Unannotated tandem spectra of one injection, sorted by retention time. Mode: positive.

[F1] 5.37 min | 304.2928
[
1) 268.303=100
2) 269.306=11
3) 302.286=7
4) 156.185=5
5) 158.194=3
6) 184.203=2
7) 230.102=2
8) 157.176=2
9) 293.120=2
10) 124.912=2
11) 75.997=2
12) 214.241=2
13) 284.336=2
14) 196.863=2
15) 243.056=1
16) 291.910=1
17) 270.301=1
18) 301.280=1
19) 240.099=1
20) 162.113=1
21) 209.085=1
22) 186.211=1
23) 252.275=1
24) 277.138=1
25) 210.224=1
26) 231.064=1
27) 258.889=1
28) 259.258=1
]

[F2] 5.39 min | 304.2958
[
1) 268.303=100
2) 269.307=27
3) 302.288=10
4) 212.243=6
5) 156.177=4
6) 227.060=2
7) 289.151=2
8) 286.900=2
9) 279.126=2
10) 253.086=2
11) 192.151=2
12) 242.153=2
13) 245.208=2
14) 287.106=2
15) 221.097=1
16) 245.087=1
17) 260.934=1
18) 178.887=1
19) 277.011=1
20) 301.293=1
21) 195.034=1
22) 205.077=1
23) 157.184=1
24) 219.177=1
25) 271.160=1
26) 103.032=1
27) 210.230=1
28) 213.266=1
]

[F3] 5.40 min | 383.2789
[
1) 383.278=100
2) 381.270=19
3) 344.299=12
4) 380.269=12
5) 281.138=8
6) 315.150=7
7) 333.144=6
8) 345.300=5
9) 200.989=5
10) 247.190=5
11) 298.129=5
12) 355.216=5
13) 323.156=5
14) 209.064=5
15) 267.148=4
16) 231.113=4
17) 346.303=4
18) 254.253=4
19) 313.209=4
20) 248.955=4
21) 372.005=4
22) 379.344=4
23) 276.163=4
24) 331.214=4
25) 307.815=4
26) 373.236=4
27) 178.121=4
28) 339.022=4
]

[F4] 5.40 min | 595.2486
[
1) 595.251=100
2) 300.994=30
3) 264.973=30
4) 337.100=24
5) 282.983=20
6) 313.205=18
7) 592.380=17
8) 331.217=13
9) 577.240=10
10) 338.107=9
11) 375.032=8
12) 593.341=8
13) 387.251=8
14) 535.218=8
15) 339.248=8
16) 557.333=7
17) 295.192=7
18) 369.222=6
19) 246.970=6
20) 357.015=6
21) 240.966=5
22) 335.219=5
23) 353.197=5
24) 185.017=5
25) 258.985=5
26) 455.245=5
27) 592.903=4
28) 227.051=4
]

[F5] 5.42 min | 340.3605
[
1) 340.360=100
2) 302.287=5
3) 338.265=3
4) 186.224=3
5) 200.205=3
6) 210.225=2
7) 184.210=2
8) 303.290=1
9) 246.199=1
10) 187.230=1
11) 201.204=1
12) 202.218=1
13) 198.187=1
14) 211.226=1
]

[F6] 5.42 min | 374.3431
[
1) 374.343=100
2) 282.282=35
3) 284.294=18
4) 283.285=7
5) 254.250=5
6) 338.339=2
7) 266.284=2
8) 256.267=2
9) 372.329=2
10) 268.302=2
11) 285.300=2
12) 340.353=2
13) 371.372=1
14) 339.347=1
15) 280.270=1
16) 355.214=1
17) 257.275=1
18) 372.216=1
19) 255.243=1
20) 255.087=1
]

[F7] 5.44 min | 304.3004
[
1) 268.302=100
2) 212.242=18
3) 269.305=15
4) 302.289=12
5) 210.230=7
6) 198.225=5
7) 156.179=3
8) 291.164=3
9) 270.309=2
10) 228.118=2
11) 203.082=2
12) 223.988=2
13) 268.137=2
14) 184.212=2
15) 153.071=2
16) 257.207=2
17) 154.035=2
18) 170.214=2
19) 179.058=1
20) 187.130=1
21) 275.129=1
22) 290.149=1
23) 239.098=1
24) 297.161=1
25) 188.957=1
26) 211.243=1
27) 267.134=1
28) 268.212=1
]

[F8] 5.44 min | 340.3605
[
1) 340.361=100
2) 302.286=6
3) 338.264=3
4) 186.226=3
5) 200.205=3
6) 303.292=2
7) 210.225=1
8) 246.203=1
9) 184.212=1
10) 211.231=1
11) 187.230=1
]

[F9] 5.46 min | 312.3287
[
1) 312.327=100
2) 309.176=72
3) 291.168=37
4) 310.179=22
5) 292.177=7
6) 277.209=7
7) 296.329=7
8) 231.084=6
9) 186.230=5
10) 295.235=5
11) 241.086=4
12) 155.144=4
13) 263.132=4
14) 156.154=3
15) 204.110=3
16) 245.111=3
17) 307.158=3
18) 257.107=3
19) 237.152=3
20) 269.065=3
21) 294.315=3
22) 256.096=3
23) 217.063=3
24) 235.142=3
25) 258.192=3
26) 232.102=3
27) 234.157=3
28) 255.138=3
]

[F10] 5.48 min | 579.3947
[
1) 309.177=100
2) 327.186=48
3) 353.269=42
4) 291.165=33
5) 354.272=15
6) 310.180=14
7) 292.170=11
8) 345.197=10
9) 328.191=10
10) 293.207=7
11) 270.314=4
12) 341.055=4
13) 561.389=3
14) 249.009=3
15) 339.252=3
16) 346.204=3
17) 230.994=2
18) 271.323=2
19) 396.277=2
20) 307.187=2
21) 365.188=2
22) 343.177=2
23) 577.312=2
24) 543.366=2
25) 218.074=2
26) 373.224=2
27) 562.392=2
28) 311.182=2
]

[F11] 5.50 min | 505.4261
[
1) 505.426=100
2) 487.414=12
3) 503.334=10
4) 488.418=9
5) 421.335=8
6) 363.330=8
7) 502.387=5
8) 293.255=4
9) 377.347=4
10) 437.186=4
11) 375.319=4
12) 385.307=4
13) 435.343=4
14) 469.411=4
15) 470.410=3
16) 364.329=3
17) 419.179=3
18) 251.198=3
19) 265.220=3
20) 393.297=3
21) 401.167=3
22) 349.314=2
23) 373.225=2
24) 279.245=2
25) 277.215=2
26) 378.343=2
27) 307.261=2
28) 390.345=2
]

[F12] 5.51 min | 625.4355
[
1) 622.033=100
2) 623.037=28
3) 373.227=22
4) 540.009=13
5) 355.220=8
6) 391.238=7
7) 477.993=5
8) 393.970=4
9) 455.990=4
10) 475.997=4
11) 270.316=3
12) 541.007=3
13) 339.257=3
14) 269.941=2
15) 478.980=2
16) 374.233=2
17) 287.947=2
18) 595.258=2
19) 477.006=2
20) 623.352=2
21) 356.213=2
22) 289.949=2
23) 243.096=2
24) 291.954=2
25) 331.952=2
26) 373.971=2
27) 413.966=2
28) 415.983=2
]

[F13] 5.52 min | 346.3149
[
1) 346.314=100
2) 211.210=17
3) 212.237=15
4) 343.378=5
5) 254.251=3
6) 213.244=2
7) 240.272=1
8) 256.268=1
9) 214.252=1
10) 344.374=1
11) 255.251=1
]

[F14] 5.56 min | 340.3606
[
1) 340.360=100
2) 338.266=6
3) 302.286=5
4) 246.201=3
5) 210.225=2
6) 186.225=2
7) 200.205=1
8) 303.288=1
9) 248.201=1
10) 212.240=1
11) 155.144=1
12) 247.207=1
]

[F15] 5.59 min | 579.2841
[
1) 353.268=100
2) 354.269=31
3) 579.289=19
4) 577.363=15
5) 230.995=8
6) 249.008=7
7) 270.321=6
8) 291.192=5
9) 355.285=4
10) 341.053=4
11) 343.196=4
12) 425.090=4
13) 232.996=3
14) 342.060=3
15) 481.317=3
16) 337.099=3
17) 395.271=3
18) 257.077=3
19) 561.283=3
20) 482.311=3
21) 576.469=3
22) 371.213=3
23) 321.178=3
24) 460.033=3
25) 268.171=2
26) 315.197=2
27) 415.244=2
28) 227.136=2
]

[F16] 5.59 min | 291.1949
[
1) 291.197=100
2) 249.195=38
3) 203.064=21
4) 191.022=21
5) 253.167=20
6) 232.957=18
7) 228.176=17
8) 244.191=17
9) 221.097=16
10) 195.078=15
11) 189.097=14
12) 244.091=14
13) 250.194=14
14) 233.078=14
15) 262.111=14
16) 269.069=12
17) 271.206=12
18) 281.335=12
19) 289.270=11
20) 227.099=10
21) 263.080=10
22) 234.107=6
23) 237.808=6
]

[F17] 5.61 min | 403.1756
[
1) 403.175=100
2) 233.044=63
3) 171.144=16
4) 234.044=12
5) 400.341=8
6) 307.156=7
7) 245.074=7
8) 271.122=6
9) 172.152=6
10) 312.287=6
11) 315.195=6
12) 387.204=5
13) 257.097=5
14) 401.383=5
15) 309.174=5
16) 277.127=5
17) 317.179=5
18) 368.179=5
19) 335.119=5
20) 352.091=5
21) 392.255=5
22) 401.260=5
23) 183.063=4
24) 326.153=4
25) 351.210=4
26) 190.124=4
27) 212.203=4
28) 175.113=4
]

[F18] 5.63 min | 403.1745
[
1) 403.173=100
2) 233.045=38
3) 171.135=14
4) 400.365=11
5) 311.663=9
6) 400.211=9
7) 319.830=9
8) 358.157=9
9) 172.157=8
10) 343.181=8
11) 264.136=8
12) 316.101=8
13) 297.183=8
14) 271.164=7
15) 246.924=7
16) 266.149=7
17) 347.204=7
18) 382.329=7
19) 383.689=7
20) 255.169=7
21) 317.166=7
22) 331.190=7
23) 234.054=6
24) 338.283=6
25) 342.174=6
26) 353.192=6
27) 173.103=6
28) 274.143=6
]

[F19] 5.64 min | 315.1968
[
1) 315.198=100
2) 312.328=99
3) 296.338=49
4) 213.132=40
5) 269.193=38
6) 226.223=33
7) 187.113=33
8) 295.221=28
9) 227.137=27
10) 313.340=26
11) 224.209=22
12) 243.094=21
13) 177.127=18
14) 201.098=18
15) 277.207=17
16) 213.207=17
17) 265.204=17
18) 312.176=17
19) 297.346=16
20) 273.145=16
21) 156.178=15
22) 167.085=15
23) 212.240=15
24) 239.098=14
25) 219.130=14
26) 259.145=14
27) 267.242=14
28) 300.158=14
]

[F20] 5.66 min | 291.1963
[
1) 291.194=100
2) 263.080=21
3) 269.153=20
4) 254.301=19
5) 226.043=15
6) 272.204=14
7) 209.104=14
8) 220.207=13
9) 283.080=12
10) 265.827=12
11) 188.047=11
12) 228.061=11
13) 249.056=11
14) 157.104=11
15) 261.160=11
16) 221.097=10
17) 289.248=10
18) 205.104=9
19) 236.130=9
20) 199.060=9
21) 259.135=9
22) 217.096=8
23) 243.126=8
24) 273.194=8
25) 213.058=8
26) 251.112=8
27) 253.076=8
28) 245.078=7
]

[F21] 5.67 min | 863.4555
[
1) 595.247=100
2) 613.259=26
3) 596.250=22
4) 597.249=8
5) 304.302=7
6) 614.262=6
7) 282.981=5
8) 264.973=5
9) 863.449=4
10) 300.996=3
11) 615.253=3
12) 369.233=3
13) 595.745=3
14) 331.212=2
15) 387.239=2
16) 246.965=2
17) 575.357=2
18) 598.252=2
19) 535.230=2
20) 375.024=2
21) 343.186=2
22) 305.309=1
23) 599.256=1
24) 313.203=1
25) 357.026=1
]

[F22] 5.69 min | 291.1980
[
1) 291.195=100
2) 246.188=10
3) 162.048=7
4) 207.062=7
5) 273.101=7
6) 263.133=6
7) 274.111=6
8) 223.197=6
9) 251.142=6
10) 253.177=6
11) 274.185=6
12) 289.161=6
13) 224.140=5
14) 225.111=5
15) 285.100=5
16) 209.021=5
17) 215.138=5
18) 281.185=5
19) 217.117=5
20) 249.096=5
21) 189.054=4
22) 256.056=4
23) 259.089=4
24) 270.178=4
25) 283.166=4
26) 223.082=4
27) 231.093=4
]

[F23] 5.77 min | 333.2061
[
1) 333.206=100
2) 296.334=54
3) 298.340=13
4) 297.349=13
5) 289.259=9
6) 311.195=9
7) 328.200=9
8) 287.235=8
9) 293.199=8
10) 331.201=8
11) 229.111=8
12) 317.209=8
13) 284.122=7
14) 307.681=7
15) 307.146=7
16) 258.879=7
17) 287.078=7
18) 193.081=7
19) 283.091=7
20) 327.017=7
21) 231.054=6
22) 276.905=6
23) 295.165=6
24) 309.170=6
25) 277.170=6
26) 330.218=6
27) 265.173=6
28) 302.105=6
]

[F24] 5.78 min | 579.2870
[
1) 577.388=100
2) 353.268=38
3) 343.181=22
4) 354.276=11
5) 579.293=11
6) 576.870=9
7) 307.236=8
8) 307.098=8
9) 523.236=7
10) 291.194=6
11) 293.211=6
12) 325.168=6
13) 264.983=6
14) 294.209=5
15) 297.150=5
16) 355.272=5
17) 357.182=5
18) 341.053=5
19) 243.076=4
20) 271.206=4
21) 305.199=4
22) 311.184=4
23) 354.715=4
24) 447.203=4
25) 312.699=4
26) 337.271=4
27) 395.187=4
28) 395.275=4
]

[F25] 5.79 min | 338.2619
[
1) 338.264=100
2) 246.201=57
3) 335.214=34
4) 210.226=33
5) 336.229=18
6) 247.200=18
7) 294.920=16
8) 302.289=16
9) 209.076=15
10) 191.040=13
11) 244.101=12
12) 306.162=12
13) 187.069=12
14) 214.120=11
15) 240.153=11
16) 253.116=11
17) 325.176=11
18) 248.206=11
19) 250.113=11
20) 287.160=11
21) 233.078=11
22) 207.076=10
23) 276.237=10
24) 295.208=9
25) 215.082=9
26) 255.098=9
27) 321.165=9
28) 263.158=9
]

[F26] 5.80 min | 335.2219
[
1) 335.222=100
2) 296.337=58
3) 332.312=45
4) 297.340=41
5) 333.203=32
6) 246.200=19
7) 212.243=18
8) 333.324=12
9) 301.219=11
10) 204.101=11
11) 294.924=11
12) 327.193=10
13) 302.297=10
14) 196.112=9
15) 275.078=9
16) 255.128=8
17) 331.175=8
18) 302.204=8
19) 217.134=7
20) 218.037=7
21) 297.062=7
22) 257.250=7
23) 294.246=7
24) 330.223=7
25) 271.143=7
26) 276.258=7
27) 276.905=7
28) 310.157=7
]

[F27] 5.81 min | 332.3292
[
1) 296.332=100
2) 297.333=19
3) 271.144=15
4) 184.208=12
5) 327.187=12
6) 325.173=9
7) 292.139=8
8) 227.089=8
9) 316.283=8
10) 251.153=7
11) 319.659=7
12) 237.106=7
13) 329.174=7
14) 253.086=7
15) 283.155=7
16) 300.158=6
17) 302.182=6
18) 229.082=6
19) 276.141=6
20) 303.258=6
21) 330.298=6
22) 311.202=6
23) 151.075=6
24) 248.973=6
25) 266.857=6
26) 191.066=5
27) 211.164=5
28) 299.904=5
]

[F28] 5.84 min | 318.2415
[
1) 318.242=100
2) 250.143=19
3) 293.175=17
4) 305.727=17
5) 297.245=16
6) 213.114=14
7) 262.140=14
8) 270.199=14
9) 283.177=14
10) 212.247=13
11) 141.076=13
12) 206.045=13
13) 269.205=13
14) 273.222=12
15) 214.045=12
16) 215.269=12
17) 194.038=12
18) 215.044=12
19) 147.092=11
20) 299.032=11
21) 224.150=11
22) 255.119=11
23) 267.159=11
24) 279.190=10
25) 257.128=10
26) 287.095=10
27) 228.176=9
28) 311.191=9
]

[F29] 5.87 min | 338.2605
[
1) 338.262=100
2) 246.205=59
3) 248.200=25
4) 335.231=15
5) 210.220=14
6) 302.285=14
7) 298.252=12
8) 297.332=11
9) 212.245=10
10) 237.170=9
11) 245.124=9
12) 252.913=8
13) 223.069=8
14) 297.205=8
15) 186.225=8
16) 282.898=8
17) 309.170=8
18) 336.211=8
19) 219.120=7
20) 238.083=7
21) 331.215=7
22) 233.191=7
23) 249.076=7
24) 284.272=7
25) 291.175=7
26) 295.176=7
27) 319.226=7
28) 197.015=6
]

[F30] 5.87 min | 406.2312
[
1) 343.182=100
2) 404.388=92
3) 325.167=66
4) 323.157=42
5) 307.156=28
6) 341.166=27
7) 316.192=27
8) 312.333=26
9) 324.165=23
10) 305.150=21
11) 309.182=20
12) 238.251=17
13) 327.185=17
14) 308.158=15
15) 167.035=15
16) 219.017=15
17) 326.169=14
18) 330.068=14
19) 264.156=14
20) 290.084=13
21) 322.342=13
22) 372.320=13
23) 275.062=12
24) 193.054=11
25) 232.102=11
26) 237.077=11
27) 289.144=11
28) 313.192=11
]

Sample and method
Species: Cyanobacteria
Acquired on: microTOF LC
Preparation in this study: Crude extracts and 75% and 100% MeOH fractions after C8 chromatography; analysed by LC-MS on a microTOF LC instrument.
Material: culture extract
Method: microTOF LC
Setting: freshwater
Study: Freshwater Cyanobacteria Crudes and Fractions University of Hawaii at Manoa
Keywords: Freshwater Cyanobacteria
